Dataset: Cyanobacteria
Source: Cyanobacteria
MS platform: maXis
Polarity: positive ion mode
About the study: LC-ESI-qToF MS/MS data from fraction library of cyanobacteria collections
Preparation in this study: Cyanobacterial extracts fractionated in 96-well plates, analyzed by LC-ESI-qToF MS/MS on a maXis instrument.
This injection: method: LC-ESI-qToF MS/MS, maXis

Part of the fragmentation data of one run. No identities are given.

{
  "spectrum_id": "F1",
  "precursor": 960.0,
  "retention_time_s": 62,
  "peak_list": [[81.6,4.7],[552.9,5.9],[570.4,5.8],[694.0,6.3],[711.6,8.9],[727.3,6.3],[728.7,4.6],[764.2,5.0],[801.6,4.6],[858.0,5.9],[874.1,5.2],[960.0,100.0]]
}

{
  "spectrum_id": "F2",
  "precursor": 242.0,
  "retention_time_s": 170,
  "peak_list": [[109.0,8.5],[135.0,10.1],[148.0,7.9],[159.0,8.9],[161.9,7.6],[163.0,100.0],[165.1,7.8],[167.1,7.4],[168.0,12.0],[178.6,12.0],[181.0,14.0],[191.6,8.5],[201.1,8.3],[204.0,9.1],[211.1,7.2],[218.0,9.1],[235.1,7.8],[240.1,7.8]]
}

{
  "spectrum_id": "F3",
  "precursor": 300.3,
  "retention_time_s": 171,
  "peak_list": [[123.1,5.3],[140.1,11.5],[150.1,5.4],[163.0,5.4],[171.1,5.5],[183.1,5.2],[209.2,7.7],[213.1,5.1],[219.1,8.2],[221.1,6.4],[253.2,5.0],[257.2,9.2],[261.0,5.0],[262.0,5.3],[262.1,5.4],[275.2,5.1],[284.1,5.8],[300.3,100.0]]
}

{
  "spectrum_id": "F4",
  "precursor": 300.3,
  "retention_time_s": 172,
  "peak_list": [[86.0,5.1],[135.1,4.1],[140.1,3.9],[163.0,5.7],[181.0,3.8],[185.0,4.1],[209.2,6.9],[223.1,3.8],[225.0,3.9],[241.0,9.5],[246.6,4.4],[251.6,5.4],[257.0,4.2],[285.1,4.3],[291.8,4.0],[298.2,4.9],[300.2,3.9],[300.3,100.0]]
}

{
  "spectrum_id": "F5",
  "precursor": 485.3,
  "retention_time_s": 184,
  "peak_list": [[185.1,21.3],[209.1,18.6],[215.7,17.8],[217.1,17.4],[274.6,20.6],[293.2,17.8],[332.6,17.8],[358.2,17.4],[412.3,22.5],[413.3,45.8],[416.7,17.4],[428.9,18.6],[430.3,20.6],[464.3,23.7],[466.3,24.9],[470.3,100.0],[471.3,26.5],[485.3,18.6]]
}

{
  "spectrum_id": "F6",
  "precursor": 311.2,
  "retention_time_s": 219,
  "peak_list": [[112.5,3.4],[137.0,4.1],[153.0,2.9],[154.9,3.0],[164.3,3.4],[212.9,3.0],[214.6,2.9],[215.0,3.8],[233.0,5.2],[233.2,3.8],[235.0,3.0],[279.1,3.6],[293.2,5.4],[298.3,4.1],[302.2,3.7],[309.1,12.6],[311.1,3.0],[311.2,100.0]]
}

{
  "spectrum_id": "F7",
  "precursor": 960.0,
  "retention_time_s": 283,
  "peak_list": [[188.1,7.1],[227.0,5.7],[330.9,7.2],[618.2,6.2],[779.6,6.6],[790.9,8.2],[824.9,7.1],[849.3,6.2],[850.3,7.9],[886.8,6.4],[893.8,8.1],[915.0,7.7],[915.6,6.6],[960.0,100.0],[960.1,5.2]]
}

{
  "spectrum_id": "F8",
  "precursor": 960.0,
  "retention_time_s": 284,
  "peak_list": [[108.0,8.7],[301.2,8.3],[358.0,11.2],[416.9,9.4],[436.8,9.8],[662.3,8.5],[771.0,8.1],[812.8,5.4],[885.1,12.3],[911.1,9.4],[913.0,8.1],[958.0,6.0],[960.0,100.0],[960.0,12.5]]
}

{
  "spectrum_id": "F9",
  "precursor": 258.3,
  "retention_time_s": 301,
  "peak_list": [[98.0,7.6],[103.1,5.9],[132.0,6.4],[139.0,6.1],[150.1,5.6],[157.1,5.6],[170.0,5.9],[180.0,9.6],[185.1,5.6],[189.0,6.1],[190.2,5.9],[199.0,9.7],[204.1,6.1],[220.1,6.4],[233.5,6.2],[235.1,5.9],[256.3,10.2],[258.3,100.0]]
}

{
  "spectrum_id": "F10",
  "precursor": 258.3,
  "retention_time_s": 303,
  "peak_list": [[125.1,6.2],[135.1,5.9],[171.0,5.0],[174.5,6.8],[180.0,6.4],[181.0,5.4],[189.0,6.2],[189.2,5.3],[190.2,6.2],[198.0,7.3],[219.1,5.3],[219.2,6.4],[225.0,6.4],[235.6,5.6],[240.3,5.5],[246.1,5.8],[256.3,13.1],[258.3,100.0]]
}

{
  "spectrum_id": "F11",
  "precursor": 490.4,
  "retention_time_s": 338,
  "peak_list": [[98.3,2.5],[101.0,2.5],[104.1,10.3],[105.1,2.5],[106.3,3.4],[132.1,5.0],[134.0,2.5],[137.7,2.5],[176.6,2.6],[219.1,3.2],[242.0,2.5],[259.1,2.7],[288.9,3.0],[406.2,2.7],[424.2,3.7],[431.8,3.2],[483.1,2.9],[490.4,100.0]]
}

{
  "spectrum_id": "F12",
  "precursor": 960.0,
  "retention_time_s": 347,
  "peak_list": [[247.1,7.1],[301.2,7.1],[472.0,6.8],[571.8,8.8],[581.2,6.8],[664.3,8.3],[677.7,6.4],[736.8,9.0],[740.3,6.3],[744.8,6.8],[765.6,11.0],[799.4,6.3],[819.1,6.4],[846.4,9.3],[885.8,8.8],[891.7,6.3],[906.9,6.8],[960.0,100.0]]
}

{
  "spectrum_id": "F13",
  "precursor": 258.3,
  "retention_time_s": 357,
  "peak_list": [[85.3,4.2],[102.0,5.4],[107.1,3.9],[109.1,6.7],[123.1,3.7],[134.9,4.4],[141.9,4.0],[143.4,4.3],[163.1,4.1],[189.2,5.0],[201.2,3.9],[214.9,5.8],[235.1,6.0],[237.1,5.3],[255.0,4.0],[256.3,9.7],[258.3,100.0],[258.4,4.5]]
}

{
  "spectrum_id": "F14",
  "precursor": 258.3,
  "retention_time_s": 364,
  "peak_list": [[78.7,7.3],[97.1,7.3],[101.9,9.6],[111.1,8.1],[127.2,6.5],[149.1,7.8],[180.0,7.3],[188.0,8.2],[189.2,7.8],[196.1,6.5],[212.1,7.9],[240.3,6.6],[241.3,7.9],[254.1,7.1],[256.3,6.6],[256.3,74.2],[256.7,8.9],[258.3,100.0]]
}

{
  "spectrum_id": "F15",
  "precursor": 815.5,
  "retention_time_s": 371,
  "peak_list": [[367.2,9.4],[392.9,9.4],[411.2,8.9],[449.2,9.9],[635.7,8.7],[677.0,12.4],[701.1,11.5],[737.0,8.5],[739.3,9.9],[741.3,10.3],[748.1,8.9],[757.9,8.7],[760.6,8.5],[771.1,8.7],[771.9,8.9],[815.2,9.6],[815.4,9.6],[815.5,100.0]]
}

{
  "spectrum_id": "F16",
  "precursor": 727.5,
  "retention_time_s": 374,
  "peak_list": [[107.0,4.3],[159.0,4.8],[227.0,4.4],[286.3,5.1],[309.2,4.1],[366.3,3.9],[382.3,4.1],[387.2,4.6],[509.2,3.9],[528.1,4.5],[576.1,3.9],[612.5,4.4],[613.7,4.3],[636.3,4.6],[663.4,5.1],[724.5,4.9],[725.5,4.0],[727.5,100.0]]
}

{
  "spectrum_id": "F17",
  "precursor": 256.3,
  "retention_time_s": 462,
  "peak_list": [[104.4,3.5],[131.2,4.1],[151.1,3.8],[157.1,4.1],[189.2,4.6],[190.2,4.3],[211.1,3.8],[214.1,5.1],[218.0,3.7],[226.0,4.8],[240.3,4.3],[256.2,4.1],[256.2,3.6],[256.3,100.0],[256.6,3.2]]
}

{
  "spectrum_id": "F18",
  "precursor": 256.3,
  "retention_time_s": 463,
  "peak_list": [[95.1,5.0],[119.6,5.0],[127.1,4.9],[131.1,4.9],[143.1,5.3],[171.1,4.9],[172.1,5.8],[177.5,6.5],[187.0,4.1],[189.0,6.3],[189.2,5.6],[190.1,4.4],[195.1,4.4],[196.2,4.7],[207.2,4.4],[254.2,4.9],[256.3,100.0],[256.3,7.1]]
}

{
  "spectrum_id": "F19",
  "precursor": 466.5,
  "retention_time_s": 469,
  "peak_list": [[214.2,8.1],[227.0,9.2],[266.0,8.3],[299.9,8.1],[308.6,9.2],[335.2,7.5],[353.3,7.5],[365.4,7.5],[368.3,8.3],[398.3,7.3],[418.7,10.7],[434.4,8.6],[463.1,10.7],[463.2,9.6],[463.3,8.6],[463.8,8.3],[464.3,6.9],[466.5,100.0]]
}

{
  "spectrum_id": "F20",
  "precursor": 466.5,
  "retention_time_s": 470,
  "peak_list": [[78.0,5.8],[242.3,5.8],[258.0,5.4],[262.9,5.4],[350.1,5.8],[351.9,5.2],[373.2,5.1],[381.1,6.2],[393.1,6.9],[397.2,6.1],[402.8,5.2],[408.3,7.1],[460.8,5.6],[464.8,6.7],[466.2,5.8],[466.2,5.3],[466.3,6.4],[466.5,100.0]]
}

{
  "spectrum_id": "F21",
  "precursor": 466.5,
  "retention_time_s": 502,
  "peak_list": [[91.0,5.6],[120.7,5.4],[125.9,7.3],[214.9,6.6],[226.9,6.9],[233.1,5.4],[255.2,6.0],[263.1,5.2],[338.2,5.9],[341.2,6.0],[355.3,5.7],[369.3,5.9],[373.2,7.3],[399.2,7.5],[463.3,14.9],[466.3,14.2],[466.5,100.0],[466.8,5.6]]
}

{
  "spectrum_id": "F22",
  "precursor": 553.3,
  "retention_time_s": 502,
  "peak_list": [[116.0,8.3],[166.1,11.4],[173.1,8.5],[235.1,12.0],[363.2,7.9],[375.7,8.3],[415.1,7.9],[418.9,9.4],[438.9,9.6],[464.8,7.7],[509.8,7.5],[519.0,7.5],[528.0,9.6],[531.3,7.7],[550.6,9.4],[551.3,7.5],[553.3,100.0],[553.4,7.5]]
}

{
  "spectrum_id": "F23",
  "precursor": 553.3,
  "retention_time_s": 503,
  "peak_list": [[102.8,5.7],[144.0,6.6],[216.9,8.2],[266.2,5.8],[282.9,6.5],[288.9,18.2],[292.2,5.6],[419.2,11.5],[482.3,6.3],[485.4,5.7],[494.1,5.8],[509.4,6.2],[509.5,7.0],[530.1,6.1],[531.0,5.8],[551.3,6.0],[551.3,10.8],[553.3,100.0]]
}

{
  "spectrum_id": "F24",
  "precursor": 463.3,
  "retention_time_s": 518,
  "peak_list": [[118.8,42.8],[129.0,37.1],[157.0,34.3],[194.3,39.0],[198.0,47.6],[262.8,48.6],[268.8,35.2],[276.5,37.1],[279.2,50.5],[351.1,40.0],[381.3,40.0],[422.3,33.3],[429.4,39.0],[460.3,41.9],[460.8,48.6],[463.2,51.4],[463.3,100.0]]
}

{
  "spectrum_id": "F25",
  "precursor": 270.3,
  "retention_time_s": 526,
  "peak_list": [[111.1,4.3],[140.1,4.2],[149.6,4.0],[157.1,5.2],[160.1,4.5],[163.1,4.1],[179.2,4.9],[195.2,3.9],[207.2,3.8],[230.1,3.7],[231.9,4.6],[235.1,3.8],[239.1,4.7],[251.2,5.4],[270.2,3.6],[270.3,100.0]]
}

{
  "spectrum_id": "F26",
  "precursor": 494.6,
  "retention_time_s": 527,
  "peak_list": [[173.1,3.7],[252.0,3.3],[264.9,3.7],[270.3,3.9],[288.9,6.0],[294.9,3.4],[357.2,3.3],[362.3,3.4],[387.2,3.6],[419.2,3.7],[424.9,3.6],[427.2,3.7],[491.3,3.5],[492.5,3.5],[492.7,3.9],[494.3,3.7],[494.6,100.0],[494.8,4.1]]
}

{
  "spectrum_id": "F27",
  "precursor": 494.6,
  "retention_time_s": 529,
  "peak_list": [[103.0,4.1],[131.1,4.2],[159.0,4.3],[226.9,7.0],[270.3,5.2],[288.9,9.0],[292.9,4.5],[295.2,4.1],[300.5,4.4],[308.9,4.1],[445.4,5.5],[451.3,5.0],[452.8,5.3],[492.6,6.9],[492.7,4.7],[492.8,4.6],[494.3,4.6],[494.6,100.0]]
}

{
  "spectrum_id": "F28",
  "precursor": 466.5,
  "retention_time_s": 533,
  "peak_list": [[134.1,4.0],[193.2,3.7],[228.1,3.2],[242.3,5.3],[264.3,4.3],[270.3,4.5],[313.2,3.0],[397.3,4.0],[431.0,4.5],[442.1,4.3],[446.1,3.1],[463.3,4.5],[463.8,3.3],[463.9,3.8],[466.2,3.8],[466.3,10.7],[466.5,100.0],[466.8,4.0]]
}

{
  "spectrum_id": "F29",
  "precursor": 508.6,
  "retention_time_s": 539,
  "peak_list": [[134.1,6.8],[165.1,6.1],[173.1,7.7],[250.9,5.8],[256.3,7.0],[293.8,7.4],[302.9,8.3],[310.3,6.6],[318.0,6.1],[396.9,5.8],[409.4,7.1],[441.5,6.7],[442.4,6.4],[468.2,6.3],[469.9,7.4],[505.8,6.3],[508.6,100.0],[508.8,6.3]]
}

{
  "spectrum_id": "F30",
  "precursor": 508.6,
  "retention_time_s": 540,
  "peak_list": [[219.2,8.8],[239.2,7.9],[256.3,14.9],[256.3,7.9],[257.3,9.4],[271.3,7.9],[315.3,9.6],[338.2,7.3],[371.2,14.5],[433.4,7.3],[437.2,8.4],[503.3,9.0],[505.3,6.9],[505.8,12.0],[508.6,100.0]]
}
